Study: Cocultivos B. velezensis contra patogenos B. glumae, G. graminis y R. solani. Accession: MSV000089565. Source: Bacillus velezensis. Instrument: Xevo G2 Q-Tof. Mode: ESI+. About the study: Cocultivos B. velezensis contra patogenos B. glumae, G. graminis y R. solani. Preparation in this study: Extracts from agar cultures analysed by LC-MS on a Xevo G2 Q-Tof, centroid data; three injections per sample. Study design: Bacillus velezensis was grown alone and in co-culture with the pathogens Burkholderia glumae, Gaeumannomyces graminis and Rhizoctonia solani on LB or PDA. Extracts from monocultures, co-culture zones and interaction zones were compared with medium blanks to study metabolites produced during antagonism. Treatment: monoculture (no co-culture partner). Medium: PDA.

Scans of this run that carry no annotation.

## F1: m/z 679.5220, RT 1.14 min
100.1150 ... 60
132.0833 ... 6
140.0741 ... 5
182.1596 ... 27
192.1450 ... 7
209.1703 ... 83
210.1532 ... 100
211.1441 ... 12
226.1916 ... 11
228.1489 ... 6
309.2694 ... 7
326.2902 ... 26
327.2923 ... 9
335.2519 ... 14
336.2312 ... 20
337.2141 ... 7
343.3174 ... 10
392.4111 ... 5
393.2409 ... 8
434.3479 ... 6
435.3506 ... 13
436.3351 ... 20
452.3665 ... 6
552.4515 ... 16
659.4245 ... 8
661.5140 ... 6
662.5278 ... 9
679.5197 ... 85

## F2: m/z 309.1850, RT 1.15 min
72.0831 ... 4
81.0767 ... 3
91.0593 ... 7
93.0747 ... 3
97.0298 ... 3
105.0753 ... 3
107.0448 ... 8
111.0428 ... 4
116.0619 ... 2
120.0843 ... 7
136.0689 ... 6
142.0862 ... 3
154.0761 ... 6
168.0752 ... 4
180.0956 ... 3
192.8746 ... 7
195.1141 ... 4
196.0960 ... 8
209.8776 ... 100
210.8848 ... 20
211.8709 ... 4
216.0981 ... 2
219.1122 ... 5
227.8904 ... 34
236.0981 ... 3
245.9080 ... 5
268.2817 ... 3
268.9195 ... 3

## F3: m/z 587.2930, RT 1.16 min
147.0471 ... 2
201.0444 ... 1
203.0587 ... 11
213.0958 ... 2
217.1248 ... 4
241.0865 ... 3
243.1048 ... 6
259.1005 ... 2
281.0991 ... 2
313.1850 ... 11
363.1988 ... 4
391.2354 ... 1
407.2253 ... 53
408.2314 ... 12
409.2406 ... 18
410.2432 ... 4
421.1533 ... 13
422.1597 ... 2
425.2338 ... 1
551.2633 ... 2
569.2789 ... 5
587.2923 ... 100

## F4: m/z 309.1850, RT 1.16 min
61.9825 ... 2
79.0556 ... 4
81.0762 ... 7
91.0650 ... 7
97.0327 ... 3
99.0821 ... 3
105.0733 ... 6
110.0607 ... 3
120.0814 ... 2
121.0727 ... 4
131.0893 ... 2
136.0673 ... 4
139.9921 ... 3
144.0808 ... 3
145.0923 ... 2
155.0901 ... 5
165.0697 ... 4
170.1570 ... 3
170.1727 ... 6
174.0985 ... 3
196.0972 ... 4
196.8121 ... 2
209.8781 ... 100
210.8814 ... 20
211.8786 ... 6
227.8897 ... 28
245.8959 ... 3
268.9168 ... 5

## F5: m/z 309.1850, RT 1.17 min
91.0559 ... 6
95.0902 ... 7
105.0736 ... 15
107.0510 ... 5
111.0151 ... 4
116.9649 ... 4
123.1172 ... 3
136.0648 ... 3
141.0655 ... 4
154.0836 ... 3
161.0979 ... 4
166.1320 ... 4
170.1646 ... 11
196.1007 ... 20
197.1013 ... 4
198.1481 ... 4
209.8783 ... 100
210.8821 ... 26
211.8731 ... 12
217.1174 ... 4
223.1259 ... 4
227.8891 ... 27
228.8918 ... 15
229.8871 ... 3
245.8940 ... 3
250.9074 ... 4
260.9124 ... 4
268.9085 ... 6

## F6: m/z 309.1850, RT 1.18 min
72.0454 ... 6
72.0808 ... 4
94.0687 ... 3
95.0543 ... 3
110.9742 ... 3
112.9963 ... 7
114.9904 ... 3
144.0366 ... 3
167.0764 ... 6
170.1538 ... 5
192.8718 ... 8
193.0172 ... 4
196.1039 ... 9
197.0985 ... 3
198.1490 ... 3
198.9312 ... 4
200.1441 ... 4
207.8842 ... 4
209.8788 ... 100
210.7585 ... 3
210.8839 ... 32
211.8706 ... 6
211.8900 ... 5
227.8903 ... 33
228.8869 ... 3
245.9000 ... 13
250.9025 ... 4
271.0078 ... 3

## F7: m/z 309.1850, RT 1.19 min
168.1386 ... 3
170.1566 ... 2
177.0998 ... 2
192.8726 ... 3
195.1211 ... 2
196.0984 ... 12
209.1227 ... 3
209.8783 ... 100
210.8831 ... 20
211.8766 ... 8
227.8903 ... 15
227.9173 ... 7
228.8886 ... 3
236.1911 ... 3
238.1660 ... 3
242.7403 ... 3
245.8948 ... 5
250.9064 ... 9

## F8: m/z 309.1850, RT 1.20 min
81.0719 ... 3
90.0589 ... 3
107.0936 ... 3
121.1025 ... 2
136.0610 ... 5
170.1550 ... 4
180.9289 ... 3
192.8720 ... 2
196.0974 ... 8
196.1106 ... 3
198.9322 ... 2
209.8785 ... 100
210.8805 ... 14
211.0561 ... 2
211.8797 ... 10
222.1322 ... 2
227.8888 ... 17
228.8921 ... 6
248.8665 ... 2

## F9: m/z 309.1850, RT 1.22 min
115.0568 ... 4
145.0612 ... 2
167.0955 ... 2
179.9099 ... 3
180.0167 ... 3
192.8762 ... 7
196.1009 ... 5
209.8776 ... 100
210.8824 ... 17
211.8743 ... 3
227.8872 ... 20
228.8932 ... 5
245.9001 ... 8
247.8962 ... 2
250.9050 ... 8
258.8890 ... 3
268.9189 ... 6
299.2765 ... 2

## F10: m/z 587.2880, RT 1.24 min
174.1237 ... 19
175.0664 ... 13
198.1326 ... 12
203.0571 ... 31
209.1775 ... 5
214.1687 ... 6
218.1309 ... 7
227.1395 ... 6
252.1994 ... 6
259.1010 ... 17
337.1241 ... 15
363.1955 ... 8
364.0258 ... 8
364.2117 ... 6
371.2525 ... 29
407.2253 ... 41
408.2353 ... 10
409.2398 ... 28
410.2581 ... 16
421.1766 ... 7
425.2317 ... 6
475.2497 ... 9
496.2762 ... 6
527.3022 ... 8
539.3213 ... 7
542.3071 ... 9
570.2993 ... 8
587.2936 ... 100

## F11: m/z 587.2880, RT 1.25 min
139.0319 ... 10
174.1313 ... 10
198.1349 ... 10
201.0413 ... 8
203.0615 ... 16
343.1786 ... 9
355.2220 ... 7
371.2536 ... 69
372.2584 ... 21
389.2154 ... 17
407.1790 ... 6
407.2237 ... 39
407.2430 ... 22
409.2304 ... 24
409.2529 ... 12
409.2648 ... 10
421.1890 ... 7
467.2151 ... 10
475.2317 ... 9
496.2760 ... 17
497.3780 ... 8
517.7634 ... 8
523.2908 ... 6
528.3304 ... 6
539.3072 ... 10
542.3048 ... 7
542.3496 ... 7
587.2916 ... 100

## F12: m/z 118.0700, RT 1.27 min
65.0417 ... 10
77.0419 ... 10
78.0430 ... 6
89.0426 ... 22
90.0493 ... 22
91.0573 ... 100
92.0612 ... 14
103.0554 ... 4
115.0467 ... 2
115.0583 ... 2
118.0667 ... 28

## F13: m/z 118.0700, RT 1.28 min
65.0413 ... 13
77.0423 ... 6
78.0526 ... 2
89.0419 ... 24
90.0475 ... 10
91.0571 ... 100
92.0614 ... 4
103.0579 ... 2
118.0669 ... 20

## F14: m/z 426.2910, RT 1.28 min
84.0455 ... 38
106.0914 ... 22
112.1163 ... 25
123.1286 ... 25
131.0886 ... 36
142.0476 ... 27
142.0580 ... 36
156.0058 ... 22
166.0528 ... 30
174.9926 ... 28
180.0363 ... 28
186.1306 ... 47
194.0597 ... 26
210.1239 ... 24
266.0959 ... 25
275.9899 ... 37
276.8878 ... 51
291.0072 ... 23
307.3218 ... 26
325.2433 ... 73
328.2804 ... 24
334.2156 ... 22
337.8640 ... 23
340.8590 ... 28
364.2885 ... 100
382.2554 ... 59
408.2754 ... 56
426.2966 ... 71

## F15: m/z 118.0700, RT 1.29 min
65.0421 ... 14
75.0294 ... 9
77.0425 ... 38
79.0609 ... 3
89.0428 ... 64
90.0535 ... 3
91.0571 ... 100
92.0414 ... 4
92.0621 ... 10
103.0529 ... 24
106.0651 ... 8
116.0485 ... 5
118.0673 ... 41

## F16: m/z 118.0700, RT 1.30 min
65.0403 ... 24
77.0409 ... 16
77.0879 ... 6
89.0433 ... 22
91.0567 ... 100
92.0609 ... 18
103.0487 ... 9
103.0577 ... 9
105.0633 ... 4
116.0564 ... 4
116.0642 ... 9

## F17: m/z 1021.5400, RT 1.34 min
136.0785 ... 47
184.2104 ... 100
202.0887 ... 22
240.2407 ... 15
250.1215 ... 35
267.2492 ... 19
278.1172 ... 24
279.1041 ... 16
295.2462 ... 16
309.2484 ... 16
313.1133 ... 18
327.2669 ... 28
336.2741 ... 14
340.2670 ... 22
375.1307 ... 20
379.2697 ... 20
396.2950 ... 24
417.1481 ... 15
423.3062 ... 15
441.3121 ... 26
449.1759 ... 15
459.1557 ... 21
493.3203 ... 26
546.1884 ... 19
600.3472 ... 15
691.4104 ... 16
709.3757 ... 15
986.4925 ... 15

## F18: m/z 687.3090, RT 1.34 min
117.0760 ... 7
185.0434 ... 7
203.0559 ... 6
243.1012 ... 5
259.1044 ... 3
260.1235 ... 3
286.0725 ... 3
301.0553 ... 8
303.0756 ... 86
304.0722 ... 12
305.0779 ... 3
311.1532 ... 3
372.2140 ... 4
389.2074 ... 5
391.2347 ... 8
407.2255 ... 100
408.2261 ... 23
409.2200 ... 5
409.2453 ... 17
425.2341 ... 4
507.2094 ... 3
521.1606 ... 8
569.2674 ... 8
569.3032 ... 4
651.2681 ... 4
669.2928 ... 15
670.3110 ... 5
687.3132 ... 30

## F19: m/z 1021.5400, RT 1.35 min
136.0786 ... 50
184.2143 ... 100
185.2126 ... 31
209.1961 ... 49
217.0858 ... 28
278.1158 ... 24
282.2463 ... 21
286.1008 ... 21
295.2393 ... 26
302.1251 ... 23
313.1212 ... 19
327.2794 ... 34
330.1041 ... 46
340.2661 ... 20
341.2674 ... 23
360.2693 ... 36
392.1635 ... 21
396.2917 ... 32
477.1422 ... 21
488.9406 ... 22
492.3233 ... 28
493.3144 ... 53
520.3293 ... 25
582.3140 ... 29
594.3688 ... 41
613.3691 ... 20
666.3630 ... 20
691.4128 ... 34

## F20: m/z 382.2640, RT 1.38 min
107.0383 ... 2
127.9518 ... 2
134.0482 ... 21
165.0289 ... 6
167.0287 ... 2
182.0538 ... 100
183.0533 ... 9
184.0492 ... 4
194.0538 ... 12
250.1217 ... 11
251.1202 ... 4

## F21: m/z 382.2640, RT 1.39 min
107.0383 ... 3
134.0493 ... 15
165.0285 ... 6
182.0535 ... 100
183.0548 ... 7
184.0513 ... 2
194.0531 ... 11
250.1163 ... 10

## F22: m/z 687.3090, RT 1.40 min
133.0975 ... 4
167.0924 ... 4
173.0967 ... 7
203.0554 ... 17
239.1099 ... 4
285.0662 ... 5
301.0526 ... 13
303.0731 ... 71
304.0788 ... 5
304.1021 ... 4
364.1873 ... 4
389.2172 ... 39
390.2006 ... 10
391.2313 ... 11
407.2260 ... 64
408.2297 ... 24
409.2296 ... 4
409.2587 ... 8
425.2433 ... 6
521.1637 ... 4
551.2485 ... 4
569.2823 ... 100
570.3021 ... 33
571.2866 ... 6
575.2551 ... 4
669.2869 ... 26
670.3043 ... 12
687.3038 ... 54

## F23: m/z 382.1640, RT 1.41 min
91.0554 ... 5
105.0736 ... 2
109.0532 ... 2
134.0502 ... 21
141.0708 ... 2
165.0263 ... 6
179.0878 ... 2
182.0533 ... 100
183.0562 ... 5
184.0515 ... 3
194.0548 ... 14
250.1194 ... 14

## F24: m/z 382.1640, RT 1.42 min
77.0412 ... 3
82.8734 ... 3
89.0202 ... 3
91.0623 ... 3
93.0752 ... 3
95.0864 ... 5
96.0579 ... 3
97.0344 ... 3
105.0722 ... 5
107.0885 ... 3
115.0552 ... 3
119.8581 ... 2
120.0456 ... 3
129.0736 ... 5
134.0515 ... 12
143.0954 ... 3
145.1040 ... 6
150.9241 ... 4
157.1036 ... 3
165.0265 ... 9
167.0880 ... 9
182.0542 ... 100
183.0523 ... 11
194.0563 ... 16
196.0586 ... 3
196.1197 ... 5
207.1203 ... 3
250.1187 ... 18

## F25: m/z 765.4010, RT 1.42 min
204.0970 ... 2
288.1617 ... 4
316.1508 ... 3
380.2239 ... 5
448.2317 ... 3
450.2149 ... 30
451.2227 ... 7
492.2219 ... 4
540.2982 ... 4
541.3180 ... 2
542.2804 ... 100
543.2816 ... 23
603.3561 ... 2
673.3369 ... 14
674.3386 ... 4
747.3907 ... 7
765.3981 ... 45

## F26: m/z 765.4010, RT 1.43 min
380.2386 ... 4
432.2003 ... 3
448.2327 ... 3
450.2166 ... 36
451.2258 ... 5
540.3022 ... 7
542.2800 ... 100
543.2870 ... 15
544.2772 ... 4
601.3028 ... 5
673.3356 ... 13
674.3423 ... 3
675.3604 ... 2
747.3856 ... 5
765.4046 ... 30

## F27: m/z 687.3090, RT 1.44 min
107.0497 ... 10
141.0217 ... 12
169.0475 ... 10
217.1272 ... 11
260.1113 ... 6
285.0620 ... 10
301.0599 ... 12
303.0710 ... 77
304.0768 ... 16
351.0430 ... 10
363.1946 ... 12
388.1032 ... 6
389.2171 ... 33
391.2143 ... 10
392.2259 ... 9
407.2274 ... 100
408.2262 ... 14
409.2411 ... 18
411.2419 ... 6
425.2288 ... 9
551.2771 ... 8
569.2800 ... 66
570.2599 ... 8
669.2781 ... 11
669.3033 ... 26
669.3265 ... 11
670.3116 ... 9
687.3110 ... 95

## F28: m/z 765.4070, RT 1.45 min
136.1063 ... 3
136.1194 ... 4
204.1070 ... 7
288.1732 ... 5
380.2239 ... 16
422.2255 ... 5
432.1779 ... 6
435.2450 ... 5
447.2260 ... 3
450.2184 ... 42
451.2255 ... 7
483.2503 ... 4
492.2215 ... 7
514.3109 ... 6
540.2958 ... 5
542.2809 ... 100
543.2805 ... 25
544.2870 ... 11
567.2214 ... 6
585.3230 ... 4
609.3215 ... 4
673.3364 ... 21
674.3409 ... 5
731.2747 ... 3
747.3729 ... 5
747.4109 ... 3
748.4023 ... 3
765.4029 ... 72

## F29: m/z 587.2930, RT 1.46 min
147.0434 ... 4
169.0546 ... 2
186.0509 ... 1
203.0552 ... 13
213.0933 ... 2
216.0816 ... 1
217.1269 ... 4
241.0904 ... 4
243.1061 ... 4
244.1127 ... 1
259.0947 ... 3
260.0958 ... 1
310.1044 ... 2
313.1834 ... 25
314.1877 ... 5
407.2266 ... 21
408.2344 ... 6
409.2429 ... 15
410.2598 ... 1
421.1542 ... 30
422.1646 ... 5
423.1527 ... 1
425.2354 ... 3
475.2485 ... 1
476.2338 ... 2
541.3238 ... 1
569.2713 ... 1
587.2930 ... 100

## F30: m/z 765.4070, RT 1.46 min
102.0556 ... 3
115.0886 ... 6
117.0761 ... 5
136.0794 ... 4
204.1008 ... 3
237.2777 ... 6
380.2255 ... 11
398.2482 ... 4
421.1971 ... 6
432.2079 ... 5
450.2182 ... 36
451.2212 ... 4
451.3768 ... 4
540.3135 ... 8
542.2822 ... 100
543.2849 ... 22
556.2771 ... 6
567.2639 ... 9
603.3354 ... 9
604.3550 ... 4
670.3158 ... 4
673.3348 ... 15
674.3191 ... 5
674.7368 ... 4
743.3713 ... 5
747.4218 ... 4
748.4120 ... 5
765.4056 ... 46

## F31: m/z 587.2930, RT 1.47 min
147.0449 ... 5
157.0515 ... 2
163.0358 ... 3
203.0574 ... 7
213.0858 ... 2
217.1273 ... 4
241.0874 ... 5
243.1050 ... 7
259.0987 ... 4
281.1023 ... 2
297.1888 ... 3
313.1841 ... 24
314.1847 ... 3
315.1886 ... 2
321.0652 ... 2
329.1738 ... 3
407.2245 ... 29
408.2293 ... 4
408.2479 ... 2
409.2384 ... 18
410.2486 ... 4
421.1532 ... 32
422.1588 ... 5
423.1668 ... 2
425.2383 ... 6
447.2495 ... 2
569.2876 ... 2
587.2929 ... 100

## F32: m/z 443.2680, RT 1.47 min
91.0577 ... 9
109.0848 ... 4
114.0961 ... 5
123.0823 ... 6
131.0955 ... 6
143.0902 ... 5
149.0301 ... 5
155.0046 ... 6
174.1289 ... 5
180.0980 ... 9
183.0406 ... 5
183.1260 ... 5
184.0414 ... 11
186.1331 ... 7
193.0542 ... 12
203.0573 ... 9
223.0693 ... 4
237.0787 ... 4
253.1085 ... 15
274.1562 ... 5
321.2771 ... 6
325.1489 ... 5
347.8268 ... 6
351.8301 ... 5
352.1947 ... 5
391.0487 ... 7
418.2471 ... 4
443.2695 ... 100

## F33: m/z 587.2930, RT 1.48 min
129.0795 ... 3
134.0394 ... 2
136.1210 ... 3
147.0461 ... 14
203.0572 ... 7
213.0974 ... 3
217.1181 ... 3
225.1740 ... 3
241.0899 ... 5
242.0913 ... 2
243.0993 ... 3
243.1175 ... 3
259.1014 ... 2
310.1107 ... 5
313.1816 ... 26
314.1898 ... 5
315.3261 ... 3
328.1616 ... 7
391.2274 ... 3
407.2297 ... 24
408.2336 ... 4
409.2422 ... 18
410.2382 ... 11
421.1521 ... 19
421.1942 ... 3
422.1640 ... 7
423.1363 ... 4
587.2908 ... 100

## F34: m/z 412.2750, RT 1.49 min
84.0859 ... 8
102.0501 ... 9
112.0826 ... 8
125.1040 ... 7
128.0339 ... 74
135.0527 ... 12
137.9992 ... 20
143.0916 ... 8
150.0921 ... 9
159.1237 ... 9
179.9930 ... 8
186.1386 ... 8
205.0998 ... 11
209.9940 ... 10
223.0081 ... 7
235.0085 ... 20
297.1593 ... 8
307.2306 ... 100
308.2343 ... 40
325.2369 ... 38
325.2690 ... 8
350.2617 ... 20
350.2789 ... 23
350.2879 ... 14
351.2661 ... 14
359.2616 ... 29
394.2645 ... 64
412.2746 ... 73

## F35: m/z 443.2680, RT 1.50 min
91.0581 ... 2
93.0718 ... 3
103.0537 ... 2
118.0460 ... 3
119.0463 ... 3
129.0700 ... 3
147.1232 ... 3
149.0310 ... 8
168.0227 ... 3
174.1128 ... 4
179.0530 ... 2
193.0454 ... 7
193.0606 ... 8
195.1076 ... 3
203.0611 ... 15
210.1329 ... 6
221.1660 ... 3
233.0786 ... 2
277.1082 ... 5
280.1619 ... 3
323.2284 ... 2
345.9700 ... 6
347.8135 ... 11
349.8290 ... 7
365.8399 ... 3
397.2255 ... 3
426.4526 ... 3
443.2712 ... 100

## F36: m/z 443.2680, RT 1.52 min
122.0981 ... 4
135.0470 ... 4
135.1168 ... 7
137.0786 ... 4
149.0220 ... 7
149.0485 ... 5
177.0401 ... 5
193.0394 ... 5
193.0486 ... 5
193.0572 ... 6
206.8181 ... 5
208.9891 ... 5
222.0649 ... 4
237.0835 ... 6
252.1325 ... 3
266.1242 ... 4
283.1678 ... 4
310.2036 ... 6
330.8171 ... 9
338.1810 ... 4
347.8237 ... 7
349.8278 ... 6
353.7692 ... 4
366.8352 ... 7
375.2200 ... 5
379.1017 ... 37
406.2724 ... 4
443.2641 ... 100

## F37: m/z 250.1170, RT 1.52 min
80.0276 ... 4
107.0383 ... 17
109.0530 ... 9
119.0440 ... 3
120.9490 ... 2
134.0501 ... 100
135.0519 ... 5
140.0337 ... 3
149.9154 ... 3
150.0046 ... 18
165.0260 ... 28
167.0284 ... 17
167.9165 ... 3
182.0544 ... 61
183.0535 ... 5
194.0529 ... 3

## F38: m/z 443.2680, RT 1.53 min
72.0844 ... 6
84.0795 ... 8
91.0606 ... 6
95.0844 ... 10
98.9901 ... 5
124.0102 ... 11
128.9566 ... 6
133.1093 ... 7
137.0693 ... 6
149.0281 ... 29
153.0768 ... 9
155.1106 ... 6
157.0873 ... 10
167.9996 ... 7
168.0725 ... 8
171.1112 ... 9
185.0462 ... 7
193.0577 ... 27
222.1382 ... 11
277.1120 ... 6
305.0713 ... 20
341.0840 ... 6
347.8167 ... 13
349.8206 ... 8
351.6891 ... 6
359.7205 ... 6
365.8310 ... 7
443.2735 ... 100

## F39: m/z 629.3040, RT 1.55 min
91.0628 ... 2
105.0735 ... 2
155.0909 ... 3
217.1218 ... 3
241.0899 ... 4
243.0521 ... 6
243.0974 ... 8
245.0671 ... 53
246.0645 ... 3
255.1156 ... 2
259.1023 ... 2
313.1875 ... 10
323.1235 ... 2
363.1942 ... 5
389.2223 ... 4
391.2311 ... 3
392.2247 ... 2
407.2271 ... 80
408.2303 ... 22
409.2392 ... 33
410.2505 ... 6
411.2269 ... 2
461.1825 ... 3
463.1349 ... 5
463.1636 ... 8
464.1809 ... 3
611.2926 ... 4
629.3033 ... 100

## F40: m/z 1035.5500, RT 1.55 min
125.0635 ... 17
136.0824 ... 49
198.2264 ... 100
199.0826 ... 25
199.2263 ... 23
205.0628 ... 22
264.7201 ... 23
275.1104 ... 29
278.1257 ... 18
313.1128 ... 20
314.1055 ... 19
330.1210 ... 29
331.1223 ... 21
335.1451 ... 17
354.2832 ... 47
392.3005 ... 21
455.3253 ... 27
482.2953 ... 22
506.3419 ... 20
553.1694 ... 21
615.1993 ... 20
666.3641 ... 17
705.4053 ... 25
706.3870 ... 18
715.4190 ... 20
766.4115 ... 22
983.4986 ... 21
1000.5177 ... 50

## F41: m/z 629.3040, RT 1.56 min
217.1224 ... 4
241.0881 ... 5
243.1048 ... 11
245.0671 ... 49
245.0983 ... 2
246.0692 ... 3
313.1838 ... 5
314.1865 ... 5
363.1983 ... 8
364.1855 ... 3
371.2057 ... 4
402.4291 ... 3
407.2231 ... 100
408.2230 ... 17
409.2366 ... 29
410.2409 ... 7
463.1646 ... 16
464.1620 ... 3
469.9998 ... 3
611.2921 ... 5
629.2988 ... 95

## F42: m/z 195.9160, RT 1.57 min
65.0423 ... 13
67.0565 ... 8
72.0829 ... 7
74.9371 ... 7
77.0411 ... 12
78.9901 ... 12
79.0586 ... 6
82.0687 ... 20
89.9453 ... 16
91.0582 ... 15
93.0744 ... 12
108.0878 ... 6
115.0559 ... 12
119.0553 ... 6
120.0807 ... 14
120.9573 ... 10
121.0899 ... 20
128.0615 ... 10
128.0712 ... 14
129.0741 ... 8
138.9544 ... 100
152.0638 ... 6
153.0686 ... 11
153.0806 ... 10
157.0975 ... 6
158.9699 ... 13
163.0619 ... 13
177.0652 ... 9

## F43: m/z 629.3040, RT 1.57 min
169.0536 ... 4
173.0972 ... 3
193.1068 ... 2
197.1379 ... 3
213.0960 ... 2
217.1223 ... 2
241.0889 ... 4
243.0574 ... 3
243.1035 ... 9
245.0697 ... 48
246.0759 ... 3
311.2004 ... 3
313.1853 ... 7
363.1972 ... 3
364.1998 ... 2
389.2115 ... 3
391.2345 ... 3
407.2278 ... 100
408.2307 ... 25
409.2424 ... 30
410.2542 ... 5
463.1582 ... 8
611.2960 ... 2
629.3029 ... 90

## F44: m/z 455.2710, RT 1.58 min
88.0254 ... 18
100.0778 ... 71
102.0625 ... 9
116.0575 ... 100
118.0412 ... 20
119.9703 ... 11
120.0926 ... 8
123.9113 ... 14
148.0276 ... 15
149.9297 ... 18
149.9480 ... 28
150.0259 ... 10
151.9459 ... 47
171.0963 ... 12
186.0473 ... 8
191.0402 ... 10
203.0581 ... 25
212.9495 ... 10
212.9593 ... 12
229.9542 ... 17
238.9573 ... 9
257.9771 ... 10
259.9612 ... 18
259.9770 ... 33
266.0079 ... 48
266.9979 ... 58
267.9997 ... 56
297.0493 ... 15

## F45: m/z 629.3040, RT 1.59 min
213.0859 ... 5
217.1214 ... 3
217.1325 ... 5
241.0856 ... 2
243.0526 ... 4
243.1034 ... 8
245.0664 ... 44
246.0698 ... 6
259.1017 ... 4
313.1888 ... 2
363.1984 ... 13
391.2348 ... 5
407.2245 ... 100
408.2297 ... 17
409.2394 ... 20
410.2455 ... 5
463.1639 ... 4
464.1569 ... 3
629.2979 ... 83

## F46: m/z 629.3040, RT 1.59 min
117.0714 ... 7
148.0584 ... 3
161.1288 ... 4
193.0480 ... 4
212.0793 ... 9
217.1230 ... 9
227.0509 ... 4
243.0486 ... 8
243.0941 ... 5
243.1090 ... 6
245.0689 ... 72
246.0770 ... 8
259.1107 ... 10
299.1566 ... 4
304.0757 ... 7
313.1847 ... 7
363.1967 ... 5
383.3565 ... 4
390.2127 ... 4
391.2277 ... 5
407.2245 ... 100
408.2230 ... 22
409.2424 ... 38
410.2440 ... 16
445.8454 ... 6
463.1794 ... 9
595.7533 ... 4
629.3032 ... 76

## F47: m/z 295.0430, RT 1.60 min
56.0371 ... 8
62.9281 ... 8
88.0226 ... 7
100.0805 ... 8
103.9647 ... 11
106.0718 ... 29
116.0574 ... 85
121.0702 ... 14
121.9135 ... 58
123.0918 ... 10
130.0924 ... 14
134.0090 ... 11
136.0012 ... 7
136.0780 ... 8
137.0426 ... 7
148.0254 ... 7
148.0817 ... 5
149.9476 ... 100
158.1946 ... 55
179.0260 ... 12
179.0860 ... 10
186.2257 ... 54
190.9687 ... 23
210.9575 ... 6
223.0460 ... 7
228.9605 ... 6
276.9018 ... 7
291.1259 ... 5

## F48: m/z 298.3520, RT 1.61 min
116.0547 ... 38
116.9742 ... 2
117.9704 ... 2
121.9152 ... 34
123.9124 ... 14
123.9980 ... 3
136.0678 ... 7
137.0650 ... 2
141.0724 ... 2
148.0279 ... 3
149.9464 ... 88
149.9714 ... 2
150.9449 ... 5
151.9420 ... 24
152.9495 ... 5
156.1875 ... 3
158.0605 ... 3
158.1948 ... 43
167.9526 ... 8
167.9630 ... 3
178.9822 ... 2
179.9810 ... 3
186.2263 ... 40
187.2320 ... 11
200.8713 ... 2
200.9350 ... 5
215.0743 ... 2
298.3494 ... 100

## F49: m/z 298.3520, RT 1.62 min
72.0473 ... 5
88.0264 ... 23
91.0583 ... 4
100.0818 ... 7
103.9593 ... 7
116.0554 ... 100
116.9615 ... 4
117.0582 ... 11
117.0762 ... 4
117.9760 ... 5
121.9158 ... 41
123.9123 ... 15
130.0789 ... 4
130.0919 ... 6
136.0642 ... 6
149.9466 ... 82
151.9453 ... 41
158.1947 ... 40
165.0643 ... 5
167.0702 ... 6
167.9608 ... 9
180.0822 ... 4
184.2081 ... 11
186.2252 ... 36
187.2261 ... 5
190.9714 ... 4
196.9967 ... 3
298.3530 ... 87

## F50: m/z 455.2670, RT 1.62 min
72.0482 ... 12
100.0790 ... 39
116.0548 ... 80
117.0590 ... 7
118.0544 ... 9
121.9142 ... 6
123.9149 ... 7
130.0871 ... 6
131.0878 ... 9
136.0650 ... 8
148.0285 ... 8
149.9472 ... 25
150.0216 ... 18
151.9447 ... 60
153.9326 ... 6
179.9761 ... 13
180.9854 ... 6
196.0266 ... 6
212.9567 ... 31
229.9630 ... 29
230.9650 ... 13
238.9621 ... 7
257.9738 ... 9
259.9714 ... 28
266.0007 ... 10
266.9888 ... 28
267.9990 ... 100
455.2659 ... 8

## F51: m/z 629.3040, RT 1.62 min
65.0435 ... 9
81.0768 ... 9
91.0519 ... 12
117.0770 ... 9
127.0450 ... 7
155.0815 ... 19
162.0021 ... 19
176.0993 ... 8
186.1038 ... 7
195.1187 ... 7
213.0979 ... 7
245.0652 ... 78
254.0757 ... 13
259.0916 ... 15
259.1061 ... 11
272.1343 ... 9
345.1640 ... 8
348.0234 ... 7
353.1312 ... 10
363.2054 ... 9
407.2256 ... 100
408.2275 ... 37
409.2378 ... 36
446.7905 ... 9
463.1588 ... 12
464.2017 ... 12
477.2460 ... 11
629.3052 ... 47
